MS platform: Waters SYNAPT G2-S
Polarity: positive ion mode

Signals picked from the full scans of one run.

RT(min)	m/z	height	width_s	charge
2.53	291.121	1.5e3	20	-
2.53	302.102	1.3e3	25	-
2.53	290.139	9.5e2	54	-
2.53	257.080	8.7e2	32	-
2.53	195.100	6.8e2	49	-
2.61	131.086	2.4e3	42	-
2.61	263.089	2.3e3	61	-
2.61	331.135	2.1e3	13	-
2.61	250.109	2.1e3	17	-
2.61	121.101	1.9e3	46	-
2.61	433.110	1.8e3	61	-
2.61	277.106	1.7e3	49	-
2.61	113.987	1.5e3	44	-
2.61	231.101	1.4e3	25	-
2.61	453.172	1.4e3	29	-
2.61	279.121	9.8e2	20	-
2.61	229.086	7.5e2	74	-
2.67	295.151	1.5e3	57	-
2.67	399.162	9.8e2	24	-
2.75	365.120	2.4e3	17	-
2.75	201.956	2.0e3	17	-
2.75	346.132	1.7e3	20	-
2.75	175.075	1.0e3	41	-
2.75	163.112	9.7e2	50	-
2.75	414.269	7.2e2	113	-
2.81	396.166	1.7e3	32	-
2.81	159.117	1.2e3	65	-
2.89	175.148	2.0e3	37	-
2.89	274.106	1.6e3	25	-
2.89	305.098	1.0e3	20	-
2.89	306.135	6.8e2	44	-
2.89	143.086	5.8e2	45	-
2.89	277.142	5.2e2	44	-
2.95	233.116	2.0e3	20	-
2.95	231.063	2.0e3	24	-
2.95	281.137	1.8e3	37	-
2.95	263.127	1.5e3	41	-
2.95	303.074	6.9e2	65	-
3.01	463.121	2.4e3	24	-
3.01	235.096	2.2e3	61	-
3.01	473.106	5.3e2	40	-
3.09	327.105	1.9e3	29	-
3.09	467.151	1.4e3	45	-
3.09	134.060	1.1e3	25	-
3.09	411.128	9.7e2	13	-
3.14	286.109	1.2e3	25	-
3.14	297.167	6.2e2	20	-
3.14	447.124	5.9e2	89	-
3.14	173.096	5.6e2	52	-
3.22	201.125	2.1e3	40	-
3.22	151.039	2.0e3	20	-
3.22	219.137	1.3e3	20	-
3.22	465.172	9.9e2	33	-
3.22	410.147	8.0e2	37	-
3.22	157.101	5.6e2	17	-
3.22	159.080	4.6e2	17	-
3.28	455.223	2.0e3	20	-
3.28	454.209	1.3e3	40	-
3.28	401.112	7.1e2	45	-
3.28	304.122	5.2e2	25	-
3.36	429.116	1.6e3	28	-
3.36	347.074	1.5e3	53	-
3.36	301.077	1.4e3	24	-
3.36	273.166	1.3e3	20	-
3.36	266.107	8.7e2	24	-
3.36	341.121	7.2e2	28	-
3.36	314.139	5.3e2	25	-
3.42	371.166	2.0e3	60	-
3.42	469.178	1.7e3	41	-
3.42	287.146	1.7e3	28	-
3.42	229.141	1.0e3	28	-
3.42	214.085	1.0e3	25	-
3.42	125.096	5.1e2	20	-
3.42	233.153	5.1e2	33	-
3.42	236.170	4.6e2	40	-
3.42	234.082	4.3e2	23	-
3.42	325.055	4.2e2	105	-
3.48	239.126	1.7e3	15	-
3.48	288.128	9.2e2	37	-
3.48	114.972	8.6e2	57	-
3.48	443.133	5.0e2	32	-
3.56	117.070	1.8e3	17	-
3.56	191.107	1.8e3	20	-
3.56	401.140	1.6e3	28	-
3.56	250.114	1.5e3	28	-
3.56	307.151	1.4e3	20	-
3.56	309.168	1.3e3	23	-
3.56	279.120	9.8e2	65	-
3.56	330.137	6.7e2	28	-
3.56	321.167	6.3e2	57	-
3.56	269.101	5.6e2	15	-
3.56	141.019	4.6e2	33	-
3.56	222.111	2.8e2	20	-
3.62	455.190	9.9e2	20	-
3.62	429.170	8.5e2	45	-
3.62	497.132	5.7e2	33	-
3.70	267.157	1.8e3	28	-
3.70	499.112	1.8e3	20	-
3.70	471.218	1.7e3	25	-
3.70	477.136	1.7e3	20	-
3.70	429.182	1.1e3	40	-
3.75	473.199	2.1e3	17	-
3.75	165.055	1.9e3	24	-
3.83	421.111	2.0e3	15	-
3.83	423.126	1.9e3	48	-
3.83	405.114	1.8e3	48	-
3.83	355.173	1.8e3	28	-
3.83	199.181	1.7e3	24	-
3.83	505.127	1.6e3	20	-
3.83	102.013	4.2e2	157	-
3.83	379.136	3.5e2	20	-
3.89	191.143	2.4e3	37	-
3.89	217.032	1.1e3	28	-
3.89	301.072	8.3e2	133	-
3.89	419.093	5.6e2	32	-
3.89	135.992	4.7e2	105	-
3.89	214.986	4.1e2	40	-
3.95	213.024	1.2e3	24	-
3.95	335.148	4.9e2	45	-
4.03	132.080	1.5e3	17	-
4.03	180.102	1.3e3	37	-
4.03	233.014	1.1e3	28	-
4.03	523.253	7.4e2	23	-
4.03	268.097	6.3e2	32	-
4.03	563.244	3.6e2	17	-
4.09	449.142	2.0e3	17	-
4.09	303.085	1.6e3	20	-
4.09	261.111	1.4e3	28	-
4.09	289.104	8.3e2	57	-
4.09	377.083	7.2e2	28	-
4.09	179.065	6.2e2	81	-
4.17	209.049	2.3e3	21	-
4.17	397.146	2.3e3	20	-
4.17	431.133	2.0e3	20	-
4.17	133.065	1.7e3	17	-
4.17	309.080	6.8e2	53	-
4.17	309.180	6.3e2	101	-
4.17	411.123	4.7e2	35	-
4.22	413.141	2.1e3	32	-
4.22	523.271	7.1e2	20	-
4.22	221.154	3.5e2	72	-
4.30	159.116	2.3e3	15	-
4.30	145.103	2.2e3	20	-
4.30	163.112	2.2e3	20	-
4.30	171.080	2.1e3	28	-
4.30	205.123	2.1e3	53	-
4.30	133.101	2.1e3	15	-
4.30	201.127	2.0e3	41	-
4.30	131.085	1.6e3	20	-
4.30	177.128	1.5e3	37	-
4.30	109.101	1.5e3	28	-
4.30	189.127	1.5e3	24	-
4.30	459.120	1.4e3	32	-
4.30	157.102	1.4e3	24	-
4.30	217.085	1.2e3	20	-
4.30	128.062	1.2e3	20	-
4.30	209.116	1.2e3	15	-
4.30	175.148	1.1e3	20	-
4.30	141.070	9.9e2	53	-
4.30	154.966	8.2e2	78	-
4.30	229.154	7.5e2	28	-
4.30	145.062	7.4e2	20	-
4.30	161.133	7.0e2	57	-
4.30	349.096	6.9e2	32	-
4.30	171.117	6.9e2	25	-
4.30	155.086	6.8e2	40	-
4.30	217.122	6.6e2	48	-
4.30	263.127	6.4e2	37	-
4.30	151.112	5.8e2	53	-
4.30	181.121	4.3e2	24	-
4.36	467.187	2.4e3	20	-
4.36	525.127	1.8e3	24	-
4.36	455.186	1.8e3	33	-
4.36	283.094	1.6e3	20	-
4.36	195.137	1.5e3	15	-
4.36	469.203	1.3e3	12	-
4.36	297.168	7.0e2	28	-
4.36	114.964	4.1e2	45	-
4.42	192.949	1.4e3	124	-
4.42	141.959	1.1e3	202	-
4.42	370.221	6.8e2	33	-
4.42	179.917	6.8e2	56	-
4.42	124.956	5.7e2	109	-
4.42	486.230	3.8e2	40	-
4.50	147.117	1.8e3	28	-
4.50	233.153	1.4e3	24	-
4.50	125.986	1.3e3	178	-
4.50	203.071	1.1e3	28	-
4.50	211.132	8.2e2	25	-
4.50	195.086	6.9e2	16	-
4.50	309.175	4.3e2	44	-
4.50	201.887	3.1e2	73	-
4.56	163.075	8.6e2	21	-
4.56	113.941	5.4e2	52	-
4.56	214.986	4.3e2	53	-
4.56	173.981	2.9e2	51	-
4.64	235.133	2.3e3	21	-
4.64	214.917	6.8e2	133	-
4.64	227.884	4.7e2	96	-
4.70	291.121	2.4e3	16	-
4.70	273.110	1.8e3	28	-
4.70	158.962	1.1e3	178	-
4.70	117.935	1.1e3	121	-
4.70	181.933	1.0e3	173	-
4.70	239.062	6.0e2	64	-
4.70	193.917	5.3e2	44	-
4.70	270.908	4.1e2	64	-
4.78	130.967	1.6e3	181	-
4.78	209.928	8.3e2	144	-
4.78	545.283	8.1e2	20	-
4.78	131.951	6.9e2	174	-
4.78	237.936	5.0e2	36	-
4.78	247.892	4.1e2	76	-
4.78	259.096	3.4e2	43	-
4.83	391.133	2.1e3	25	-
4.83	413.142	1.8e3	25	-
4.83	307.115	1.4e3	28	-
4.83	457.203	1.1e3	53	-
4.83	192.922	8.2e2	88	-
4.83	411.197	8.0e2	40	-
4.83	111.968	4.2e2	81	-
4.83	160.096	3.3e2	28	-
4.89	385.146	2.1e3	20	1
4.89	165.091	2.0e3	23	-
4.89	197.080	1.7e3	12	-
4.89	371.167	1.7e3	12	-
4.89	479.149	1.4e3	20	-
4.89	305.092	9.8e2	23	-
4.89	145.106	6.1e2	60	-
4.89	469.167	4.1e2	49	-
4.89	469.203	3.2e2	16	-
4.97	151.922	1.4e3	174	-
4.97	253.140	6.3e2	40	-
4.97	389.815	5.2e2	136	-
4.97	288.918	4.3e2	40	-
4.97	188.938	4.1e2	89	-
4.97	449.141	3.4e2	25	-
5.03	289.104	2.1e3	21	-
5.03	233.075	2.1e3	21	-
5.03	180.102	1.6e3	25	-
5.03	151.076	1.6e3	20	-
5.03	195.066	1.6e3	31	-
5.03	125.096	1.4e3	20	-
5.03	309.937	8.9e2	116	-
5.03	286.921	7.3e2	76	-
5.03	163.112	4.8e2	23	-
5.03	196.976	4.3e2	16	-
5.03	361.822	3.6e2	64	-
5.03	110.009	2.8e2	40	-
5.03	193.931	2.6e2	33	-
5.03	425.181	1.8e2	28	-
5.11	208.944	1.7e3	116	-
5.11	316.211	9.8e2	21	-
5.11	144.992	9.6e2	181	-
5.11	223.907	5.7e2	106	-
5.11	103.956	3.0e2	73	-
5.11	332.093	2.8e2	44	-
5.11	135.044	2.7e2	56	-
5.11	219.897	1.9e2	40	-
5.16	245.894	2.1e3	120	1
5.16	149.023	1.8e3	16	-
5.16	167.917	1.6e3	153	-
5.16	250.900	1.4e3	76	-
5.16	136.931	1.1e3	181	-
5.16	235.169	7.6e2	21	-
5.16	287.917	5.9e2	73	-
5.16	305.147	4.9e2	20	-
5.16	309.083	4.6e2	36	-
5.16	220.112	4.5e2	81	-
5.16	156.890	3.5e2	76	-
5.16	116.973	3.0e2	49	-
5.16	309.131	2.6e2	28	-
5.24	407.129	2.2e3	23	-
5.24	218.928	1.8e3	88	-
5.24	236.939	1.4e3	181	-
5.24	360.183	1.1e3	28	-
5.24	455.187	9.2e2	15	-
5.24	567.297	7.7e2	33	-
5.24	261.110	5.2e2	48	-
5.24	266.914	3.6e2	53	-
5.24	192.931	3.0e2	64	-
5.30	269.911	1.1e3	69	-
5.30	133.064	9.8e2	31	-
5.30	184.885	5.5e2	128	-
5.30	222.960	5.0e2	141	-
5.30	357.841	2.5e2	25	-
5.30	179.990	1.9e2	40	-
5.36	191.940	1.9e3	68	-
5.36	126.972	1.7e3	186	-
5.36	175.075	1.7e3	15	-
5.36	203.106	1.7e3	15	-
5.36	267.055	7.9e2	25	-
5.36	101.940	4.8e2	129	-
5.36	140.995	2.5e2	28	-
5.36	141.019	2.5e2	23	-
5.36	124.965	2.3e2	36	-
5.36	189.946	2.0e2	48	-
5.44	112.956	1.7e3	189	-
5.44	133.065	1.7e3	40	-
5.44	159.957	1.1e3	186	-
5.44	149.060	6.4e2	44	-
5.44	325.056	4.5e2	36	-
5.49	401.178	1.9e3	25	-
5.49	209.939	1.3e3	149	-
5.49	290.857	5.2e2	20	-
5.49	410.150	4.6e2	33	-
5.49	213.922	4.1e2	73	-
5.49	445.146	3.9e2	25	-
5.49	567.794	3.5e2	36	-
5.49	197.913	3.4e2	28	-
5.49	156.043	3.4e2	40	-
5.49	149.133	2.9e2	21	-
5.57	407.167	2.0e3	21	-
5.57	345.179	1.6e3	20	-
5.57	535.143	1.2e3	23	-
5.57	305.186	1.2e3	72	-
5.57	399.162	9.1e2	52	-
5.57	142.966	8.9e2	181	-
5.57	237.934	6.0e2	40	-
5.57	196.912	5.8e2	153	-
5.57	168.102	2.9e2	28	-
5.57	331.999	2.5e2	36	-
5.63	425.142	2.0e3	16	-
5.63	247.096	1.6e3	23	-
5.63	239.058	1.0e3	25	-
5.63	373.145	1.0e3	32	-
5.63	201.956	7.8e2	89	-
5.63	323.109	7.7e2	16	-
5.63	249.148	5.6e2	32	-
5.63	150.914	4.4e2	48	-
5.63	261.131	3.1e2	53	-
5.63	113.940	2.9e2	25	-
5.71	130.050	2.4e3	15	-
5.71	199.180	3.6e2	53	-
5.77	125.096	2.2e3	20	-
5.77	457.204	9.7e2	32	-
5.77	415.157	5.0e2	28	-
5.83	221.116	2.0e3	24	-
5.83	486.233	1.8e3	15	-
5.83	179.070	1.1e3	73	-
5.83	425.174	9.4e2	49	-
5.91	467.189	2.4e3	32	-
5.91	117.070	2.3e3	20	-
5.91	151.076	2.3e3	13	-
5.91	431.183	2.2e3	25	-
5.91	115.054	2.2e3	17	-
5.91	169.101	1.5e3	45	-
5.91	129.070	1.5e3	17	-
5.91	185.132	1.2e3	78	-
5.91	171.117	1.2e3	86	-
5.91	201.127	1.1e3	49	-
5.91	229.158	1.0e3	89	-
5.91	167.087	9.6e2	15	-
5.91	245.117	9.0e2	62	-
5.91	214.986	7.3e2	52	-
5.91	181.102	6.9e2	12	-
5.91	461.142	5.9e2	24	-
5.97	509.271	1.4e3	41	-
5.97	309.131	1.2e3	37	-
5.97	391.133	9.5e2	25	-
5.97	205.086	8.8e2	61	-
5.97	479.151	8.7e2	20	-
6.05	387.161	2.1e3	49	-
6.05	225.110	1.9e3	20	-
6.05	427.157	1.9e3	24	-
6.05	241.075	1.6e3	20	-
6.05	265.106	7.5e2	40	-
6.05	236.167	6.7e2	37	-
6.05	303.074	6.3e2	60	-
6.10	105.070	2.0e3	66	-
6.10	499.213	1.7e3	24	-
6.10	107.086	1.5e3	78	-
6.10	239.164	1.1e3	29	-
6.10	138.055	7.6e2	34	-
6.19	478.262	2.2e3	24	-
6.19	219.138	2.1e3	20	-
6.19	145.065	2.0e3	16	-
6.19	527.244	6.6e2	34	-
6.25	205.159	2.2e3	12	-
6.25	161.096	2.1e3	29	-
6.25	119.086	1.6e3	82	-
6.25	435.161	1.6e3	46	-
6.25	221.154	1.5e3	66	-
6.25	407.133	1.3e3	44	-
6.25	259.132	1.3e3	25	-
6.25	231.137	1.1e3	65	-
6.25	183.117	1.1e3	32	-
6.25	479.186	9.5e2	24	-
6.25	279.210	8.9e2	29	-
6.30	251.178	2.3e3	20	-
6.30	491.264	2.1e3	24	-
6.30	397.145	2.0e3	20	-
6.30	195.138	1.7e3	37	-
6.30	305.135	1.5e3	20	-
6.30	189.090	1.5e3	34	-
6.30	261.147	1.5e3	54	-
6.30	281.172	1.4e3	46	-
6.30	181.086	1.4e3	20	-
6.30	433.146	1.3e3	32	-
6.30	553.259	1.2e3	41	-
